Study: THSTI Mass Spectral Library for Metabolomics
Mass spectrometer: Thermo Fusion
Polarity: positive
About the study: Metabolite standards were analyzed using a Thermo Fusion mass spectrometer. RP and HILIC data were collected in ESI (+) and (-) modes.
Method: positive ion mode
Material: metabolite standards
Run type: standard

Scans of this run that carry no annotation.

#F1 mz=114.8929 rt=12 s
58.038	256
69.070	506
69.940	251
72.081	999
74.096	521
79.054	956
80.874	270
96.081	632
99.905	261

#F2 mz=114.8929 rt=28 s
54.965	313
61.017	301
69.070	378
72.081	999
74.096	291
79.054	930
96.080	662

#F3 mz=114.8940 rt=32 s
69.070	389
72.081	999
74.096	615
79.054	737
96.081	663
97.065	284

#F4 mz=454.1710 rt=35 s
78.905	28
112.895	104
114.893	44
132.106	27
237.242	27
246.783	39
454.170	999

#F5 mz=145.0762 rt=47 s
62.929	31
91.054	248
116.057	42
117.057	55
118.065	999
121.966	104
145.076	807

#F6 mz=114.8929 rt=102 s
69.070	540
72.081	972
74.096	266
79.054	999
96.081	636
97.065	398

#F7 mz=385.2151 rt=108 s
132.081	223
144.081	999
175.123	564

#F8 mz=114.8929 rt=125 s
69.070	369
72.081	747
74.096	409
79.054	999
96.081	648
97.064	303
98.890	302

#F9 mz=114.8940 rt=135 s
62.960	288
69.070	390
72.081	923
74.096	460
79.054	686
80.057	300
96.081	999

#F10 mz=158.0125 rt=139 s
50.997	418
51.003	429
52.984	392
72.081	605
81.070	919
85.065	999
98.096	622
102.091	759
112.980	414
123.117	750
156.008	422

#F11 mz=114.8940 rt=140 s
64.056	270
69.070	576
72.081	999
74.060	300
74.096	313
79.054	981
96.081	752
97.065	530
114.892	330

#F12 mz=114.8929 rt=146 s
69.070	535
72.081	666
74.096	999
79.054	947
96.081	557
114.893	301

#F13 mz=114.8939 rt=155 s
69.070	424
71.029	306
72.081	668
74.096	425
79.054	999
96.081	533

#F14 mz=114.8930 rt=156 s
69.070	349
72.081	999
79.054	739
92.001	275
96.081	640

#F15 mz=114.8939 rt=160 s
50.896	283
51.038	311
72.081	999
74.060	334
74.096	406
75.024	298
79.054	837
96.081	445

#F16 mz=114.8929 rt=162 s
69.070	541
72.081	874
79.054	847
80.057	264
89.056	281
96.081	999

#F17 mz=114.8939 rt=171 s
50.998	265
51.013	333
51.035	279
69.070	417
72.081	441
74.096	413
79.054	999
96.081	558
102.878	264
103.128	318
114.893	317

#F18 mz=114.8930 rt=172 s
55.040	280
69.070	444
72.081	787
74.096	307
79.054	999
80.888	251
96.081	731
114.893	316

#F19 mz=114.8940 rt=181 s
69.070	511
72.081	685
79.054	999
82.942	294
95.049	270
96.081	740

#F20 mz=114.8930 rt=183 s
52.931	303
53.005	301
69.070	752
71.029	285
72.081	468
79.054	850
92.991	344
96.080	999
97.065	335

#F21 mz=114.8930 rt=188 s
52.983	293
69.070	402
72.081	964
79.054	999
91.057	403
96.081	691
97.065	575

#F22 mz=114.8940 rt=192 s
51.020	295
58.987	289
69.070	323
72.081	917
79.054	999
80.057	349
96.081	434
97.064	385

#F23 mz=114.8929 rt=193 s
52.994	303
69.070	519
72.081	710
77.014	314
79.054	999
96.081	711
114.893	391

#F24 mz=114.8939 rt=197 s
50.928	265
52.968	256
67.083	308
69.070	299
72.081	810
74.096	498
79.054	999
81.002	349
96.081	903

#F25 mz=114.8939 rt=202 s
55.003	279
69.070	467
72.081	999
74.909	288
78.893	297
79.054	819
96.081	670
103.990	304

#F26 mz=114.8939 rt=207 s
69.070	381
72.081	999
74.096	306
79.054	956
90.083	295
96.081	390
98.898	282
100.134	300

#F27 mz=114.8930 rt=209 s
50.968	430
69.070	492
72.081	923
74.060	525
79.054	746
96.081	999
97.065	441

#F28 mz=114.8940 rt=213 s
69.070	349
72.081	773
74.096	321
79.054	999
96.081	527
97.065	287
100.054	261
114.893	351

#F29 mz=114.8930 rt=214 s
60.068	316
69.070	340
72.081	895
79.054	966
96.081	999
97.065	307
114.893	293

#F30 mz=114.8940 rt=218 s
72.081	999
79.054	628
96.081	466

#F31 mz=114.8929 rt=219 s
54.921	287
60.075	302
69.070	696
72.081	999
74.060	322
79.054	768
96.080	556
114.893	394

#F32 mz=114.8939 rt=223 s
69.070	721
70.049	286
72.081	999
79.054	792
88.956	289
88.972	294
96.081	608
102.032	296
107.021	288

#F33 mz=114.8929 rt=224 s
69.070	563
72.081	861
74.096	590
79.054	999
96.081	939

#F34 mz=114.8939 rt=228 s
52.018	295
65.019	287
69.070	534
72.081	999
74.096	358
79.054	911
96.080	682
97.065	469

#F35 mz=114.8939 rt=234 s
69.070	583
72.081	695
79.054	999
96.081	586

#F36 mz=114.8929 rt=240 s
50.998	327
69.070	650
71.029	457
72.081	755
74.060	381
77.071	326
79.054	999
96.080	799

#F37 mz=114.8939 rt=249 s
69.070	555
71.029	424
72.081	941
74.096	426
79.054	999
96.081	761

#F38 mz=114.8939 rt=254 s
72.081	999
79.054	940
87.886	310
96.081	680
106.855	328

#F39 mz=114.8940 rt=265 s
50.966	284
69.070	406
72.081	657
74.096	600
79.054	999
80.057	300
96.081	495

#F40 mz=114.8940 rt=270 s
63.068	339
69.070	379
72.081	768
74.096	407
79.054	999
96.081	972

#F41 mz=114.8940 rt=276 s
65.054	323
69.070	365
72.081	941
74.060	325
79.054	999
84.988	387
96.081	804
97.065	504
97.090	339
114.893	338

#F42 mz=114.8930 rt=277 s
72.081	888
74.060	453
79.054	999
86.096	327
96.081	886
97.065	425
100.929	315
114.893	384

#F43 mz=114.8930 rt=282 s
72.081	796
74.060	602
79.054	999
93.874	261
96.081	741

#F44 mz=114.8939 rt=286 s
65.033	327
72.081	830
74.096	411
79.054	999
83.043	333
96.081	806

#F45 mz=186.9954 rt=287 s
88.021	65
104.992	999
136.035	55

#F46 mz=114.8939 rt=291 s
69.070	603
72.081	754
74.096	410
77.038	310
77.102	300
79.054	999
96.081	654

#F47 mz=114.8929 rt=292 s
72.081	782
79.054	999
96.081	712
113.031	255

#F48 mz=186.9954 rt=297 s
54.934	46
82.957	44
88.021	50
104.992	999

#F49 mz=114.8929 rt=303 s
69.070	560
72.081	999
79.054	931
96.081	459
102.954	311
114.892	290

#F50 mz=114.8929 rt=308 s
69.070	367
72.081	845
79.054	999
88.092	281
96.081	724
97.077	264

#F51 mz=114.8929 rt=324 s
72.081	999
79.054	629
96.081	289

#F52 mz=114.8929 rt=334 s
69.070	320
72.081	999
74.096	265
79.054	920
86.046	250
96.081	613

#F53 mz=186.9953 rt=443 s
52.547	52
64.442	56
87.650	64
95.626	55
104.992	999
129.523	59
130.348	57
137.234	63
160.169	55
173.473	190
173.482	124

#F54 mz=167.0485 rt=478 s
83.899	256
94.027	276
103.006	451
119.035	999
121.016	702
125.003	272
126.012	958
133.050	329
133.928	304
134.058	826
144.032	613
152.015	867

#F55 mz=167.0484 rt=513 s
57.942	356
66.915	328
69.087	327
89.901	348
119.035	982
121.016	858
125.004	620
126.012	999
134.058	872
144.032	560
152.015	771
161.160	321

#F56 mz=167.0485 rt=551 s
54.947	288
81.044	316
103.006	590
119.035	634
121.016	790
125.004	427
126.011	869
134.058	364
139.868	327
144.032	511
152.015	999
165.041	307

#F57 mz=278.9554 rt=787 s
121.028	81
149.023	999
196.917	61
240.146	55

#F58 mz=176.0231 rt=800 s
65.010	55
76.052	77
98.975	135
118.086	999

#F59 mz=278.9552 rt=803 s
83.883	60
144.927	72
149.023	999
172.092	56
196.918	122
239.089	60

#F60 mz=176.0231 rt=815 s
89.898	58
90.989	55
98.975	179
105.056	72
118.086	999
148.878	72

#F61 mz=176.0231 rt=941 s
98.975	592
116.986	241
118.086	999
128.909	76
134.997	159
